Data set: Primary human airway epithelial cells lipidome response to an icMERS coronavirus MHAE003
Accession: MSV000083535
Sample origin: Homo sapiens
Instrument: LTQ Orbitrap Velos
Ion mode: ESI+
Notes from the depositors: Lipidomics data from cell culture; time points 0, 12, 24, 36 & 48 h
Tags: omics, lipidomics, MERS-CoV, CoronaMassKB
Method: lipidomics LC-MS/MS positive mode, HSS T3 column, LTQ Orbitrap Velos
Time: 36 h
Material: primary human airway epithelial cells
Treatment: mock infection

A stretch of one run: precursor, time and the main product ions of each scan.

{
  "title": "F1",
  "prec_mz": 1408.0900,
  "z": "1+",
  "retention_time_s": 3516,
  "x": [340.3132,364.3743,365.3359,564.5908,702.4935,703.6548,704.6784,705.6282,926.8606,927.9832],
  "height": [0.186,0.390,0.396,0.194,0.189,1.000,0.997,0.928,0.185,0.347]
}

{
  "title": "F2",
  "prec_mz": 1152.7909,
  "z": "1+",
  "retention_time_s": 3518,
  "x": [494.4631,498.5426,524.6806,547.6243,584.8307,666.8051,828.6270,991.0848,1071.3966,1135.1528],
  "height": [0.112,0.410,0.233,0.204,0.224,0.831,1.000,0.848,0.192,0.277]
}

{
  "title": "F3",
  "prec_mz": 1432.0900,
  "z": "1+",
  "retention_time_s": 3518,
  "x": [339.3498,390.3387,391.3015,702.6913,703.6346,704.7283,728.7001,729.7002,730.7423,952.9552],
  "height": [0.310,0.312,0.333,0.309,0.658,0.469,0.425,1.000,0.598,0.302]
}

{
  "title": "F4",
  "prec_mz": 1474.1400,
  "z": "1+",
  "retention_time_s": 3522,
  "x": [629.6552,630.6255,631.7468,702.7468,703.6347,704.6755,770.6581,771.6666,772.6088,994.8616],
  "height": [0.869,1.000,0.589,0.160,0.237,0.092,0.450,0.933,0.579,0.145]
}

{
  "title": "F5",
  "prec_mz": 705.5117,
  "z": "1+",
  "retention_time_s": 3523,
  "x": [159.1729,167.0802,184.0726,268.0206,323.3251,340.2920,341.2947,342.2974,343.3044,429.1161],
  "height": [0.029,0.030,1.000,0.032,0.030,0.192,0.188,0.127,0.055,0.034]
}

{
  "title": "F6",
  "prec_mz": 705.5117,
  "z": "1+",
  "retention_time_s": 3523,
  "x": [184.1096,341.3553,364.3033,365.3273,366.3484,367.3113,564.6764,565.6716,687.7540,688.7440],
  "height": [0.271,0.302,0.351,1.000,0.982,0.806,0.279,0.942,0.336,0.340]
}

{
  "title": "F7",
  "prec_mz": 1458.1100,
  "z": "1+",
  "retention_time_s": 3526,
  "x": [339.2922,340.2672,390.2940,391.3337,588.6926,728.6083,729.6343,730.6411,977.9948,979.0059],
  "height": [0.098,0.156,0.472,0.383,0.126,0.700,1.000,0.690,0.229,0.370]
}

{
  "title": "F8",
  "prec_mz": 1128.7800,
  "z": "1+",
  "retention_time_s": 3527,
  "x": [354.1826,516.4427,536.5163,568.4935,643.0569,928.9283,967.0448,967.7097,1078.9646,1094.4772],
  "height": [0.358,0.419,0.500,0.438,0.940,0.583,1.000,0.387,0.389,0.447]
}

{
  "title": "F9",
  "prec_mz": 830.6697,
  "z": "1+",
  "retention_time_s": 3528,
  "x": [106.9097,184.0725,185.0757,246.0869,284.0839,403.7285,430.9875,494.5932,615.2075,632.6184],
  "height": [0.037,1.000,0.112,0.163,0.040,0.037,0.036,0.036,0.037,0.036]
}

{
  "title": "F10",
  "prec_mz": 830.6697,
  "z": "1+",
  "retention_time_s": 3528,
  "x": [184.0861,185.0479,246.1137,447.5285,645.7112,688.8843,689.7292,771.9467,772.7252,812.9723],
  "height": [0.192,0.060,0.088,0.066,0.598,0.067,1.000,0.057,0.295,0.215]
}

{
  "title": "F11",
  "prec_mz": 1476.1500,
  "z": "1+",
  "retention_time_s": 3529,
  "x": [629.7686,630.7018,631.6241,746.9585,747.7913,748.6954,771.6133,772.7643,773.8290,774.9105],
  "height": [0.275,0.576,1.000,0.513,0.283,0.361,0.711,0.932,0.622,0.496]
}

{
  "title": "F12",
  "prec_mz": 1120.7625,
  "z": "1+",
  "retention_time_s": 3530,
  "x": [264.3329,337.3083,499.3782,615.7241,632.6976,634.7932,884.8323,958.6422,1103.0615,1103.7473],
  "height": [0.141,1.000,0.163,0.217,0.130,0.314,0.233,0.173,0.114,0.205]
}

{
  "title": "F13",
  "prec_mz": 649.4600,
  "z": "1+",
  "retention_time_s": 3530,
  "x": [264.2980,282.3080,300.3071,536.4468,537.4299,592.5798,593.4986,594.6434,630.7604,631.7316],
  "height": [0.039,0.049,0.090,0.028,0.095,0.223,1.000,0.034,0.077,0.052]
}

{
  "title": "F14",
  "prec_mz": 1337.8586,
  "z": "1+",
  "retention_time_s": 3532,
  "x": [566.6867,568.7478,752.6956,768.6418,770.8149,771.9728,772.6945,786.7979,1073.8555,1320.4159],
  "height": [0.181,0.055,0.055,0.083,0.564,0.063,1.000,0.091,0.067,0.102]
}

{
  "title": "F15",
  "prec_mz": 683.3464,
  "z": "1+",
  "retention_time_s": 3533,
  "x": [291.3625,309.3278,340.0107,442.4800,552.6796,584.7504,626.5969,627.5708,664.7184,666.2090],
  "height": [0.126,0.778,0.205,0.049,0.057,0.061,0.108,0.135,0.309,1.000]
}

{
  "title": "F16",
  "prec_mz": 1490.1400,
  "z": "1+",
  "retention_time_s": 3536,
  "x": [702.8157,720.7672,744.6938,746.7775,758.7460,761.9369,762.7844,770.8320,788.8463,927.7974],
  "height": [0.104,0.323,0.794,1.000,0.118,0.155,0.656,0.248,0.223,0.181]
}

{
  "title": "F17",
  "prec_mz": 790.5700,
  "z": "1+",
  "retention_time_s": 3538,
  "x": [184.0943,185.0814,605.6273,606.5123],
  "height": [0.445,0.107,1.000,0.034]
}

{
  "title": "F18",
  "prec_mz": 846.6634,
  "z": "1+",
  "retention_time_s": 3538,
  "x": [104.1066,184.0725,272.1245,283.2575,303.1302,309.2752,563.5219,661.6050,777.4780,846.6526],
  "height": [0.628,1.000,0.050,0.054,0.049,0.093,0.050,0.131,0.055,0.241]
}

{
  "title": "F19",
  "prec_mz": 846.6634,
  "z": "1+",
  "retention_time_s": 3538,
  "x": [184.1478,659.7310,660.8491,661.7737,662.6749,705.5214,786.7651,787.9204,788.8615,828.9456],
  "height": [0.077,0.101,0.134,1.000,0.041,0.062,0.042,0.042,0.174,0.128]
}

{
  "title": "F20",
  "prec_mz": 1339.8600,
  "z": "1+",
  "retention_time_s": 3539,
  "x": [568.9160,605.7843,771.6694,772.7719,773.7500,774.7301,787.8895,788.7838,957.9684,1322.1344],
  "height": [0.049,0.079,0.113,1.000,0.278,0.195,0.046,0.079,0.062,0.098]
}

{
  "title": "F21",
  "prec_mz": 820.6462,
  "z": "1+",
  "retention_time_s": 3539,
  "x": [104.1068,124.9997,184.0726,185.0760,246.0876,255.2308,283.2622,311.2933,679.5594,820.6349],
  "height": [0.075,0.021,1.000,0.033,0.027,0.883,0.923,0.887,0.038,0.072]
}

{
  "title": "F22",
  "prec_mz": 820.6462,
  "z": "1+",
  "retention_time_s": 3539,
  "x": [184.0361,255.1797,283.2647,311.2879,635.7053,679.6571,761.7037,762.7490,777.6519,802.8035],
  "height": [0.251,0.613,0.988,1.000,0.343,0.410,0.114,0.106,0.099,0.391]
}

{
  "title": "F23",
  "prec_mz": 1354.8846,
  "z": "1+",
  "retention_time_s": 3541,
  "x": [567.8282,746.8779,770.8406,771.8281,786.8729,787.7103,788.7844,789.8203,1280.7488,1335.9357],
  "height": [0.118,0.104,0.299,0.332,0.148,0.204,1.000,0.679,0.071,0.078]
}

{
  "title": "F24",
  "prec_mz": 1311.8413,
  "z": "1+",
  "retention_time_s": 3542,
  "x": [309.2764,566.6074,628.7147,639.5573,699.5568,744.9840,746.7678,772.8589,1108.8832,1294.4583],
  "height": [0.072,0.125,0.070,0.071,0.072,0.203,1.000,0.144,0.093,0.165]
}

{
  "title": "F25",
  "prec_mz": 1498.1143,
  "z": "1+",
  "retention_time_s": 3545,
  "x": [390.3748,629.7236,655.7927,702.7937,728.6628,763.7908,770.6879,796.1116,796.7150,1019.0648],
  "height": [0.057,1.000,0.380,0.059,0.230,0.030,0.592,0.046,0.255,0.136]
}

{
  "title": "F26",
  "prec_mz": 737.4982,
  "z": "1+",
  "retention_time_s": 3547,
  "x": [116.1066,123.1162,184.0724,185.0761,186.0766,311.2935,328.3191,368.3507,394.3654],
  "height": [0.021,0.156,0.284,0.097,0.057,0.058,0.025,1.000,0.032]
}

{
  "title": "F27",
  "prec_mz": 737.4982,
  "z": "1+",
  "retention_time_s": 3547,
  "x": [184.0632,185.1061,311.3236,368.4208,394.4562,450.4825,590.6880,612.7350,690.6757,719.9023],
  "height": [0.149,0.034,0.089,1.000,0.036,0.054,0.035,0.058,0.072,0.060]
}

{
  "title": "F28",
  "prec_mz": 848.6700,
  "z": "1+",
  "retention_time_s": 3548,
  "x": [184.1014,663.8122,665.7868,788.8315,789.6960,790.8616,803.8632,813.9681,830.9282,832.1370],
  "height": [1.000,0.380,0.219,0.393,0.857,0.466,0.145,0.198,0.683,0.279]
}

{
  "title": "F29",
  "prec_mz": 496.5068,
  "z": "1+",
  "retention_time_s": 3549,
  "x": [123.1101,139.0444,167.1697,339.4151,422.5086,440.3715,443.4876,461.5002,478.5200,479.5070],
  "height": [0.048,0.035,0.081,0.032,0.082,0.037,0.108,1.000,0.234,0.430]
}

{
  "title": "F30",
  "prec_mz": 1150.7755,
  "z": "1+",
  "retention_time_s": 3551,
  "x": [528.5261,561.5339,646.9756,648.3351,664.8485,678.7069,697.6531,936.8754,988.9976,1091.0010],
  "height": [0.163,0.150,0.211,0.146,1.000,0.185,0.171,0.151,0.434,0.145]
}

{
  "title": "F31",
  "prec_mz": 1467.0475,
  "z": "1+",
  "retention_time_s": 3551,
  "x": [679.7900,706.6046,720.7904,721.6718,746.7618,747.8568,813.6053,929.9695,1408.3434,1422.7515],
  "height": [0.149,0.142,1.000,0.135,0.710,0.539,0.198,0.149,0.139,0.173]
}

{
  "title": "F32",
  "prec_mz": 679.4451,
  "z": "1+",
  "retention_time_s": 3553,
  "x": [184.0728,313.2753,323.2559,324.2624,410.4308,498.7328,566.3455,567.3492,622.4089,623.4114],
  "height": [0.115,0.054,0.113,0.055,0.073,0.050,0.449,1.000,0.156,0.855]
}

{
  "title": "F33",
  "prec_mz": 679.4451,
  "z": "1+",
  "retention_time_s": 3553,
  "x": [323.3920,351.3695,538.6963,566.5284,567.5048,621.6853,622.5930,623.5338,661.6840,662.7477],
  "height": [0.060,0.044,0.089,0.053,0.114,0.063,0.342,1.000,0.112,0.075]
}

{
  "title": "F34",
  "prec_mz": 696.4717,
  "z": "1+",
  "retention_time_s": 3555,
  "x": [551.6540,620.8666,623.5184,638.8508,640.6360,660.8132,661.7823,677.9081,678.8302,679.7205],
  "height": [0.199,0.076,0.413,0.100,0.119,0.133,0.086,0.176,1.000,0.826]
}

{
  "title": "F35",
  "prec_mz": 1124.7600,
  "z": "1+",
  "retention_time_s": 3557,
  "x": [538.4243,867.8616,907.8912,945.0804,1023.0343,1066.9918,1072.7183,1092.7284,1108.0754,1118.4879],
  "height": [1.000,0.246,0.160,0.175,0.269,0.190,0.163,0.212,0.220,0.237]
}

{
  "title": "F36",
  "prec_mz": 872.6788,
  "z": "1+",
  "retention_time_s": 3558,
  "x": [183.9722,617.6990,685.9532,686.9808,687.7588,751.6765,812.6187,814.0062,814.8326,854.9293],
  "height": [0.170,0.050,0.072,0.108,1.000,0.136,0.116,0.049,0.540,0.222]
}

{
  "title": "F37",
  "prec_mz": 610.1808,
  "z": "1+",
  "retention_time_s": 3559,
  "x": [149.0444,221.0836,239.0941,281.0502,285.0086,299.0607,355.0688,400.9834,415.0352,418.9939],
  "height": [0.187,0.273,0.194,0.124,0.376,0.265,1.000,0.102,0.100,0.110]
}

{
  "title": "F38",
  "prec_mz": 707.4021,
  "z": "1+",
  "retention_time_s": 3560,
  "x": [184.0621,322.0769,334.3629,351.4252,352.3822,609.6667,610.6613,689.6580,690.6000,691.4678],
  "height": [0.140,0.411,0.338,0.716,1.000,0.182,0.104,0.110,0.488,0.718]
}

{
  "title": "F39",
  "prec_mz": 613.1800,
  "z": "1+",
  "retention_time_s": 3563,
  "x": [149.0444,221.0830,285.0085,286.0085,287.0056,301.0578,355.0688,356.0690,357.0663,358.0666],
  "height": [0.322,0.276,0.271,0.249,0.272,0.221,0.424,0.913,0.978,1.000]
}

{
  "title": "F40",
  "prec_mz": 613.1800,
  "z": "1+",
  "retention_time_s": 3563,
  "x": [283.0507,355.0887,356.0803,357.0735,358.0940,372.1676,374.1159,556.4748,580.1397,596.0713],
  "height": [0.054,0.402,0.749,1.000,0.944,0.056,0.061,0.102,0.128,0.101]
}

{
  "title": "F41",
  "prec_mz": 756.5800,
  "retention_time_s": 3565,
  "x": [146.9807,184.0726,293.3016,365.3037,366.3069,367.3104,390.2765,391.2795,392.2806,697.5253],
  "height": [0.041,1.000,0.045,0.447,0.757,0.418,0.083,0.135,0.067,0.047]
}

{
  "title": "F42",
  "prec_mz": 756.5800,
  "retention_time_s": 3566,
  "x": [184.0381,365.3675,366.3866,367.3811,390.3517,391.3727,392.3446,697.7178,737.7910,738.7533],
  "height": [0.035,0.158,0.282,0.186,0.624,1.000,0.540,0.051,0.025,0.343]
}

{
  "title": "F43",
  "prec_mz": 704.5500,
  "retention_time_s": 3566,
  "x": [184.0725,185.0769,311.2530,312.2605,339.2876,340.2915,341.2941,365.2604,366.2657,563.5386],
  "height": [1.000,0.034,0.040,0.048,0.256,0.455,0.318,0.075,0.041,0.175]
}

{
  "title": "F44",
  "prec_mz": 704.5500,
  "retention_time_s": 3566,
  "x": [339.3355,340.3051,341.3044,364.2845,365.2961,366.3135,392.3304,393.3385,563.6241,686.6511],
  "height": [0.119,0.201,0.140,0.568,0.769,0.421,0.101,0.106,1.000,0.272]
}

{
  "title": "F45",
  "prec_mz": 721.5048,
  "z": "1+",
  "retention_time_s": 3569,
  "x": [184.0566,185.0398,186.0274,579.5540,580.6075,581.6934,663.6897,703.7539,704.8153,705.6758],
  "height": [1.000,0.233,0.024,0.056,0.271,0.261,0.157,0.028,0.069,0.055]
}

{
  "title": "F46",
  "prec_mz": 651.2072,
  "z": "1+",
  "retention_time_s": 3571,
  "x": [296.2327,593.7713,594.5861,595.5649,596.3586,615.7506,621.6459,632.7269,633.7917,634.6277],
  "height": [0.112,0.140,0.263,1.000,0.124,0.174,0.128,0.580,0.738,0.295]
}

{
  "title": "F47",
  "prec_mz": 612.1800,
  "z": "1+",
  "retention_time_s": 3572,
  "x": [149.0443,221.0834,239.0940,285.0085,287.0054,299.0605,301.0576,355.0686,356.0691,357.0660],
  "height": [0.209,0.277,0.186,0.269,0.203,0.191,0.137,0.601,0.368,1.000]
}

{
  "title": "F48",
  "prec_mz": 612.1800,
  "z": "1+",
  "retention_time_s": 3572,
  "x": [221.1149,281.1233,283.1574,355.1475,356.1340,357.1304,371.2949,373.2091,579.1635,595.2027],
  "height": [0.043,0.040,0.051,0.587,0.369,1.000,0.034,0.061,0.095,0.046]
}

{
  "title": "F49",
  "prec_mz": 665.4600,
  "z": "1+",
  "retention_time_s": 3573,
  "x": [552.4788,553.4263,607.7565,608.5513,609.4839,610.1443],
  "height": [0.070,0.136,0.036,0.294,1.000,0.062]
}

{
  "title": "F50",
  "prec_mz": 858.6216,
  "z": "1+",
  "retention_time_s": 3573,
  "x": [195.0574,196.1561,246.0886,603.7377,673.8231,841.0479],
  "height": [0.151,1.000,0.195,0.030,0.107,0.039]
}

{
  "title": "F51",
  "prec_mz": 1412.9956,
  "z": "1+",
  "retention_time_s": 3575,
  "x": [579.4979,622.4246,789.7135,804.4623,816.8234,891.3564,1148.3101],
  "height": [0.071,0.177,0.119,0.050,0.344,0.145,1.000]
}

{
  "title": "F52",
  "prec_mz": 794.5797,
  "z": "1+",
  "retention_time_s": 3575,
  "x": [184.1275,608.6711,653.6255,663.5186,671.6726,735.1250,735.7380,736.4451,750.9053,751.7238],
  "height": [0.140,0.077,1.000,0.153,0.066,0.143,0.974,0.074,0.102,0.830]
}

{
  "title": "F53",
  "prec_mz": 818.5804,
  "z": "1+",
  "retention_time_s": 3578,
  "x": [184.0545,185.0939,186.0913,607.5834,631.7462,632.7189,633.7964,663.5254,664.4625,677.6436],
  "height": [0.128,0.056,0.066,0.044,0.036,0.044,0.871,1.000,0.040,0.069]
}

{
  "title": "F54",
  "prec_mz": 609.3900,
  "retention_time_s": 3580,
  "x": [384.1481,439.2000,440.2056,441.2089,495.2638,496.2674,497.2706,551.3041,552.3259,553.3325],
  "height": [0.020,0.033,0.175,0.221,0.058,0.493,1.000,0.029,0.053,0.251]
}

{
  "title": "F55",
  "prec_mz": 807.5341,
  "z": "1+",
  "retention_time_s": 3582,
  "x": [246.1205,417.4650,601.5498,604.7859,622.5582,666.6914,691.9442,709.5450,748.8536,789.8850],
  "height": [0.026,0.028,0.025,0.035,0.040,1.000,0.036,0.025,0.081,0.133]
}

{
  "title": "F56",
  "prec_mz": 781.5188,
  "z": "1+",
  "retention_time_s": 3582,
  "x": [390.3854,391.4807,392.4305,600.7219,639.7875,640.7817,658.7668,665.5781,722.6713,763.7063],
  "height": [0.320,0.176,0.094,0.113,0.191,1.000,0.109,0.099,0.107,0.095]
}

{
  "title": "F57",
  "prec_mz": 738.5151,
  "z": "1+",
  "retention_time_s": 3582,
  "x": [252.2675,253.2710,264.2675,265.2709,282.2782,283.2823,370.4028,496.2672,552.3312,608.3888],
  "height": [0.100,0.057,1.000,0.590,0.087,0.055,0.091,0.059,0.114,0.112]
}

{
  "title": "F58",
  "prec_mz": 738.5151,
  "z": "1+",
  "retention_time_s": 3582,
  "x": [264.2860,265.2419,558.7018,559.6511,561.7354,576.6589,577.6912,608.6619,663.7405,664.6312],
  "height": [0.286,0.217,0.246,0.674,0.118,0.109,0.178,0.091,0.137,1.000]
}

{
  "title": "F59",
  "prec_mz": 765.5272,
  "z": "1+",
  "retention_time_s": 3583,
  "x": [377.4279,378.4048,390.3669,584.6674,585.6871,586.6685,603.7226,625.6450,723.6265,748.7450],
  "height": [0.234,0.183,1.000,0.221,0.651,0.385,0.274,0.192,0.305,0.246]
}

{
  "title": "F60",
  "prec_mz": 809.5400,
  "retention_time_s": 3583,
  "x": [183.9955,626.6608,629.7296,664.5066,668.7238,750.7477,760.3503,766.6632,773.8516,791.6852],
  "height": [0.121,0.071,0.161,0.092,0.261,1.000,0.080,0.125,0.069,0.301]
}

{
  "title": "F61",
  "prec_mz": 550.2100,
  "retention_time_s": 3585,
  "x": [221.1133,264.3290,295.1599,369.1984,443.1610,517.2531,519.6854,531.6554,533.1613,534.0042],
  "height": [0.385,0.293,0.203,0.372,0.245,0.055,0.086,0.609,1.000,0.023]
}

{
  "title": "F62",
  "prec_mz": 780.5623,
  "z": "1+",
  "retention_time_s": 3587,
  "x": [390.3632,391.4274,392.4385,418.4253,419.4654,639.6723,663.7441,721.7596,762.7371,763.8248],
  "height": [0.461,0.359,0.285,0.122,0.170,1.000,0.191,0.153,0.147,0.139]
}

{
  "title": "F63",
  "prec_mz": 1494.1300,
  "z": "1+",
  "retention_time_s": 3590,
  "x": [605.6565,606.6540,607.6449,608.3662,746.6395,747.7076,748.7039,1353.1627],
  "height": [0.663,1.000,0.482,0.028,0.365,0.671,0.325,0.020]
}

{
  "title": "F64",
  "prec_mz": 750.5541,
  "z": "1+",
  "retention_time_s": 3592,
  "x": [361.3650,390.3065,467.3627,607.7926,608.6577,609.7057,626.6406,663.5918,694.7878,707.5392],
  "height": [0.041,0.042,0.038,0.288,0.168,1.000,0.038,0.786,0.062,0.382]
}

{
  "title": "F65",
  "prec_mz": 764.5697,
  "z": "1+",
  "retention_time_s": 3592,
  "x": [184.1730,584.7667,585.7881,586.7966,602.6559,603.7960,663.7900,664.6370,666.7810,709.6802],
  "height": [0.192,1.000,0.623,0.232,0.174,0.341,0.113,0.267,0.260,0.140]
}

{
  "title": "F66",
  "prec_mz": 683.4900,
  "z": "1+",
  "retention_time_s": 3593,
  "x": [266.2798,283.2333,394.4392,429.3459,534.4390,627.4121,637.6943,647.8207,664.9565,665.7660],
  "height": [0.242,0.696,0.247,0.497,0.243,0.244,0.316,0.300,1.000,0.754]
}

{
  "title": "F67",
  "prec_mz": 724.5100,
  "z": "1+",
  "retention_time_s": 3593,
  "x": [364.3096,386.3789,390.4156,663.6084,664.6818,665.6921,667.6183,668.6521,681.7006,706.8010],
  "height": [0.305,0.188,0.159,0.246,0.365,0.428,0.087,0.120,1.000,0.183]
}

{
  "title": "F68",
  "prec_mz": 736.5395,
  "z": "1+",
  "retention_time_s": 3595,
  "x": [184.0726,185.0759,186.0775,227.1985,228.2043,266.2834,292.2990,495.2628,551.3241,607.3864],
  "height": [0.722,0.134,0.069,0.042,0.047,1.000,0.686,0.090,0.170,0.092]
}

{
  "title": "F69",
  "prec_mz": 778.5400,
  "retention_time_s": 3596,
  "x": [361.3380,388.3290,389.3294,390.3341,418.3172,637.6422,663.5388,720.5651,734.6544,760.6742],
  "height": [0.140,0.122,0.252,1.000,0.422,0.154,0.132,0.150,0.243,0.370]
}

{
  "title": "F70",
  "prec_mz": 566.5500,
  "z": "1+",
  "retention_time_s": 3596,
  "x": [548.6903,549.7102],
  "height": [1.000,0.135]
}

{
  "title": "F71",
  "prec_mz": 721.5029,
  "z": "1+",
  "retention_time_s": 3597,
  "x": [184.0753,184.8454,273.2100,439.9524,579.8640,580.6624,590.8279,661.7002,664.5896,703.9133],
  "height": [1.000,0.084,0.083,0.082,0.107,0.312,0.073,0.216,0.676,0.128]
}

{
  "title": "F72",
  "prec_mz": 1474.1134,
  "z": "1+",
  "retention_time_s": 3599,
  "x": [390.2802,392.3145,587.5850,605.6770,631.5598,702.7584,728.7062,746.6733,772.7341,994.9335],
  "height": [0.084,0.050,0.040,1.000,0.129,0.052,0.379,0.453,0.074,0.123]
}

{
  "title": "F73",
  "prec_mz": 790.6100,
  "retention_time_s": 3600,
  "x": [184.0435,185.0523,186.0453,605.6450,663.5983],
  "height": [0.313,0.114,0.038,1.000,0.024]
}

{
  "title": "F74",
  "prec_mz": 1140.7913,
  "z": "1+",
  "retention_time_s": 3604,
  "x": [636.7740,654.8406,745.0997,816.8665,820.0873,924.7129,1060.3385,1097.1382,1123.1080,1124.1208],
  "height": [0.223,0.750,0.339,0.183,0.252,0.173,1.000,0.496,0.377,0.212]
}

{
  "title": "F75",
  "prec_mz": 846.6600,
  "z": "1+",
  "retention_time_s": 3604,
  "x": [182.1623,184.1711,507.4272,591.7527,659.7631,660.7695,661.7426,662.6083,788.7512,828.9017],
  "height": [0.052,0.066,0.026,0.077,0.120,0.132,1.000,0.030,0.101,0.141]
}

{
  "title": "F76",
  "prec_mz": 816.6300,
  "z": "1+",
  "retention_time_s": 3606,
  "x": [184.0517,185.0247,186.0586,631.6726],
  "height": [1.000,0.264,0.110,0.637]
}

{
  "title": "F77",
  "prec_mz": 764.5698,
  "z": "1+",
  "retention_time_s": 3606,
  "x": [184.0438,185.0897,186.0364,579.7274,584.8672,663.6355,664.6611,665.6471,721.8024,746.8215],
  "height": [1.000,0.294,0.095,0.249,0.118,0.241,0.236,0.787,0.103,0.161]
}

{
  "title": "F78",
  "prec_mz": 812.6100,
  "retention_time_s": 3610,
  "x": [184.0503,185.0866,207.9585,605.6456,627.6508,725.5535,752.7117,753.7108,754.7700,794.8352],
  "height": [1.000,0.041,0.031,0.041,0.087,0.048,0.027,0.140,0.103,0.114]
}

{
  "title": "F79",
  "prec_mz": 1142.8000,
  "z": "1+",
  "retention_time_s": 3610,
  "x": [538.6393,555.7850,655.8372,656.8640,818.9308,825.8998,979.9382,980.8542,995.1266,1125.1376],
  "height": [0.757,0.581,0.427,1.000,0.523,0.517,0.649,0.716,0.613,0.604]
}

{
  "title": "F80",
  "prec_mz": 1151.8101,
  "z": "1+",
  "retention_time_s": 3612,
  "x": [467.7628,662.8480,663.8220,665.2069,776.5643,846.8295,919.3347,1078.0244,1116.6461,1134.1626],
  "height": [0.527,1.000,0.241,0.452,0.373,0.744,0.658,0.297,0.712,0.561]
}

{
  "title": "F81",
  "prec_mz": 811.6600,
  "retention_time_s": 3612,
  "x": [184.1013,628.7314,670.7249,751.7030,752.6985,793.8411],
  "height": [1.000,0.073,0.086,0.076,0.575,0.209]
}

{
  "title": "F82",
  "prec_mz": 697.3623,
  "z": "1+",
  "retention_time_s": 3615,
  "x": [305.3666,323.3663,324.1610,340.0831,678.7719,680.3549],
  "height": [0.187,1.000,0.033,0.260,0.035,0.805]
}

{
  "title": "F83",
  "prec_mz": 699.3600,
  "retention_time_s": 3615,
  "x": [305.3567,307.3609,323.3361,324.3749,325.3875,340.0595,341.0432,342.0226,681.5175,682.4880],
  "height": [0.158,0.094,0.784,0.396,0.408,0.185,0.066,0.231,0.307,1.000]
}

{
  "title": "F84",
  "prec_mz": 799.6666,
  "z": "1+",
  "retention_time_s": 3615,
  "x": [184.1147,185.1431,658.7372,781.8035],
  "height": [1.000,0.024,0.212,0.213]
}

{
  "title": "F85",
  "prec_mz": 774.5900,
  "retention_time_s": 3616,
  "x": [184.0518,185.0671,631.6802,632.7139,633.6585,634.4785,756.7512],
  "height": [0.257,0.033,0.083,0.152,1.000,0.035,0.026]
}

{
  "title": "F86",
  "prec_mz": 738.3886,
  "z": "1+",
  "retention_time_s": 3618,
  "x": [120.9657,164.0069,184.0710,264.2678,266.2836,267.2867,268.2899,293.3036,311.2958,495.2695],
  "height": [0.064,0.051,0.038,0.077,1.000,0.855,0.105,0.035,0.029,0.109]
}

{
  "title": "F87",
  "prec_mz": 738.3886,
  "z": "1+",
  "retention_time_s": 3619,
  "x": [266.3022,268.3236,558.7270,607.5548,663.5616,664.6570,694.8176,695.7714,720.0099,720.8572],
  "height": [0.650,0.100,0.070,0.057,1.000,0.109,0.088,0.478,0.045,0.149]
}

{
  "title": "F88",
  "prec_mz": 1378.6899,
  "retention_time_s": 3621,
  "x": [475.3629,723.5625,727.8351,813.8079,837.7338,1015.0249,1177.1898],
  "height": [0.220,0.179,0.231,0.181,0.245,1.000,0.278]
}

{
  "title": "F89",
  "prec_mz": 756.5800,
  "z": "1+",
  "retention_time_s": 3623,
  "x": [267.2719,364.2878,365.3069,366.2727,391.3518,392.3505,393.3339,394.3564,615.6499,738.6886],
  "height": [0.038,0.737,1.000,0.498,0.222,0.466,0.369,0.025,0.213,0.390]
}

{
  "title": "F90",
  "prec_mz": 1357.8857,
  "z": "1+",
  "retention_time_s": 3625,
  "x": [668.8915,748.7023,770.2587,788.8694,789.7584,993.0743,1067.0354,1155.0902,1297.4623,1340.3684],
  "height": [0.135,0.133,0.198,0.304,1.000,0.133,0.380,0.636,0.224,0.120]
}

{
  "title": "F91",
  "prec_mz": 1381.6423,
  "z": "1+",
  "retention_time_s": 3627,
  "x": [327.9894,859.0141,1015.7409,1016.7301,1177.7906,1263.0894,1297.8409,1300.6797,1301.8876,1333.9813],
  "height": [0.226,0.227,1.000,0.336,0.420,0.393,0.405,0.391,0.249,0.218]
}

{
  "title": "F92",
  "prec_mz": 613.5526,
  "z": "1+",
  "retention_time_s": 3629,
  "x": [279.2810,454.5490,496.6015,501.4174,510.6224,524.6459,538.6995,557.4922,594.7592,595.7322],
  "height": [0.162,0.104,0.109,0.119,0.120,0.127,0.083,1.000,0.743,0.563]
}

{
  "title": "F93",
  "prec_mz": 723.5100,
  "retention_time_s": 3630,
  "x": [184.1387,185.1416,598.8116,599.6679,663.5039,664.5908,667.6420,704.7614,705.7347,706.7581],
  "height": [0.467,0.167,0.118,0.130,0.667,1.000,0.591,0.216,0.408,0.124]
}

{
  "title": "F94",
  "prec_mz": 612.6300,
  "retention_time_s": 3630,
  "x": [268.3221,324.4002,357.1155,482.5889,496.7026,510.6153,524.6633,538.6722,552.7208,594.7362],
  "height": [0.093,0.086,0.107,0.116,0.151,0.168,0.180,0.186,0.118,1.000]
}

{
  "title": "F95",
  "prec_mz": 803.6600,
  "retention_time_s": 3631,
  "x": [184.0530,412.4095,662.8077,680.7544,759.7465,760.6738,785.7719],
  "height": [1.000,0.020,0.065,0.025,0.032,0.357,0.317]
}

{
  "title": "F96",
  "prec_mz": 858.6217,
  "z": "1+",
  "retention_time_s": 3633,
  "x": [184.1425,195.0126,196.1331,196.8212,246.0890,603.6798,673.6896,717.7117,800.6964,840.7421],
  "height": [0.053,0.042,1.000,0.046,0.154,0.032,0.363,0.038,0.035,0.087]
}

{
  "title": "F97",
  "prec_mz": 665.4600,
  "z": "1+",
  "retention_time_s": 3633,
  "x": [309.2756,352.3928,440.2061,441.2075,495.2622,496.2677,497.2704,552.3293,553.3328,609.3926],
  "height": [0.054,0.067,0.151,0.100,0.126,0.709,1.000,0.321,0.782,0.204]
}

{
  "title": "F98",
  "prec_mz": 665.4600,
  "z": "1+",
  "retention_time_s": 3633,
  "x": [552.4412,553.4306,607.7081,608.5229,609.4727,610.3063],
  "height": [0.060,0.145,0.023,0.273,1.000,0.046]
}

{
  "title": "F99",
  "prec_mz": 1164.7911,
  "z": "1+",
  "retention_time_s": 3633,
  "x": [341.2963,423.3721,587.2325,597.9429,917.0178,1002.9354,1003.7861,1053.7169,1089.1809,1147.1445],
  "height": [0.376,0.266,0.419,0.350,0.492,0.569,0.340,0.318,0.291,1.000]
}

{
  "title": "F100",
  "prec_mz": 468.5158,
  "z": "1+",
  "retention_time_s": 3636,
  "x": [213.2308,241.2967,272.2731],
  "height": [0.929,1.000,0.740]
}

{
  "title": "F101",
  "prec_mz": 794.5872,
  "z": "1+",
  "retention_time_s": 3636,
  "x": [120.9657,144.1013,164.0077,184.0727,368.3510,369.3540,631.5643,653.5458,735.5280,751.5224],
  "height": [0.504,0.098,0.889,0.532,0.095,0.093,0.702,1.000,0.084,0.173]
}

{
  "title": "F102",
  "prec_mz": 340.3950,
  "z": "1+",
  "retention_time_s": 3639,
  "x": [122.1310,135.1163,149.1869,247.2642,248.3106,265.2767,266.2614,282.3334,283.2861,305.3573],
  "height": [0.062,0.063,0.075,0.102,0.295,0.096,0.275,0.065,1.000,0.078]
}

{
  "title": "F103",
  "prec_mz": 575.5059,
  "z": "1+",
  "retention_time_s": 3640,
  "x": [263.2578,264.2783,305.1650,313.3044,319.2827,333.2354,339.3246,556.6685,557.6295,558.5804],
  "height": [0.161,0.292,0.264,0.447,0.256,0.258,0.706,0.657,1.000,0.262]
}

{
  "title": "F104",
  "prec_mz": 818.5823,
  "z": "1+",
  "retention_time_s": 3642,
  "x": [184.1286,607.5951,631.8688,632.9026,633.7408,663.5791,677.6526,759.5740,775.6522,800.7040],
  "height": [0.037,0.023,0.033,0.045,1.000,0.273,0.023,0.050,0.136,0.035]
}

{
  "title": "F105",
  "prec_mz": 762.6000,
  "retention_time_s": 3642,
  "x": [184.0811,185.0939,186.1112,292.3485,621.7837,638.7090,663.5599,744.7875],
  "height": [1.000,0.146,0.035,0.231,0.023,0.035,0.175,0.027]
}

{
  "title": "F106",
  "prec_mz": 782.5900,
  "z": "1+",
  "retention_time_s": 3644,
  "x": [364.3115,390.3305,391.3398,392.3432,393.3648,418.3946,641.6642,723.5587,763.8069,764.7225],
  "height": [0.025,0.622,1.000,0.751,0.205,0.025,0.158,0.102,0.055,0.281]
}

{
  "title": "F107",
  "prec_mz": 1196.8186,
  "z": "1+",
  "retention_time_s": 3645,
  "x": [612.7535,618.3696,620.7321,634.8536,643.6870,702.6375,710.7633,972.2001,1034.9402,1179.1011],
  "height": [0.219,0.185,0.177,0.330,0.201,0.163,0.357,0.162,1.000,0.424]
}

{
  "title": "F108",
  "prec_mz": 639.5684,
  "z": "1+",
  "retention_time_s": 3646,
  "x": [283.2654,284.2679,305.3060,311.3067,312.2984,583.5160,603.7286,620.7258,621.7263,622.6873],
  "height": [0.651,0.431,0.455,0.666,0.469,0.433,0.082,0.384,1.000,0.112]
}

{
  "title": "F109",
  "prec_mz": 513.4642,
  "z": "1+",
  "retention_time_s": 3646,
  "x": [145.1190,173.1353,187.1162,201.1493,203.2207,217.2475,219.0668,243.2932,457.5218,496.6596],
  "height": [0.038,0.244,0.026,1.000,0.026,0.035,0.070,0.056,0.027,0.054]
}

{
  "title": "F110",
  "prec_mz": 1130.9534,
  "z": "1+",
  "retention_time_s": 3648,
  "x": [278.2824,284.8736,401.2516,505.5948,640.8567,722.6995,782.5958,787.0670,968.6972,990.0516],
  "height": [0.718,0.315,0.293,0.307,0.299,0.317,0.334,0.314,1.000,0.313]
}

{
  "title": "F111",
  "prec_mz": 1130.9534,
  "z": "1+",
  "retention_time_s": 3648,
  "x": [278.3439,498.5975,499.5373,522.6525,626.8696,644.6168,806.8809,968.9380,969.9626,1013.9191],
  "height": [0.130,0.073,0.054,0.062,0.174,0.247,0.058,1.000,0.653,0.060]
}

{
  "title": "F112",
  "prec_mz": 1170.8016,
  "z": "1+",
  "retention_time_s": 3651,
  "x": [549.2828,626.7583,666.8480,684.8495,847.1443,950.8849,1008.9210,1082.2306,1132.0828,1152.9297],
  "height": [0.131,0.277,0.254,0.269,0.127,0.149,1.000,0.126,0.124,0.475]
}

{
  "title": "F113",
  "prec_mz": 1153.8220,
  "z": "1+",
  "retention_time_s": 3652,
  "x": [498.4503,666.7561,668.9908,764.7876,863.2201,867.9517,992.8699,1039.0986,1137.2334,1137.9506],
  "height": [1.000,0.242,0.534,0.257,0.278,0.268,0.716,0.232,0.964,0.326]
}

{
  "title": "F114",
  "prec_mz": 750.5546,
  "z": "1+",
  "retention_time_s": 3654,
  "x": [390.4678,412.4052,441.4169,459.4734,607.8355,626.6895,663.6117,707.0518,707.7773,732.8013],
  "height": [0.208,0.067,0.079,0.058,0.070,0.112,0.527,0.099,1.000,0.184]
}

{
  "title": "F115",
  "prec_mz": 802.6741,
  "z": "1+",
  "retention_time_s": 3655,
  "x": [184.0940,412.3932,511.5277,617.7622,640.7750,661.7240,679.7238,759.0731,759.6886,784.9008],
  "height": [0.417,0.054,0.026,0.022,1.000,0.160,0.075,0.021,0.797,0.046]
}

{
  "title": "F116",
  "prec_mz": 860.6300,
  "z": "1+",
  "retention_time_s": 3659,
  "x": [196.1510,198.1207,246.0681,640.7829,675.7612,801.4574,802.9401,842.1781,842.9343,843.8130],
  "height": [0.485,0.354,0.488,0.407,1.000,0.450,0.483,0.183,0.610,0.244]
}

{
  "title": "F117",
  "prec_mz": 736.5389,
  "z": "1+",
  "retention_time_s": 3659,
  "x": [184.0727,185.0764,186.0771,266.2834,292.2989,294.3144],
  "height": [0.434,0.101,0.041,0.410,0.025,1.000]
}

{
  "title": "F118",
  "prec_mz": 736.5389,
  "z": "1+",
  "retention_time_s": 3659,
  "x": [184.0743,184.9950,266.2779,294.3276,612.7875,663.5204,701.7865,717.8357,718.7816,719.7607],
  "height": [0.364,0.108,0.318,1.000,0.067,0.538,0.097,0.070,0.156,0.086]
}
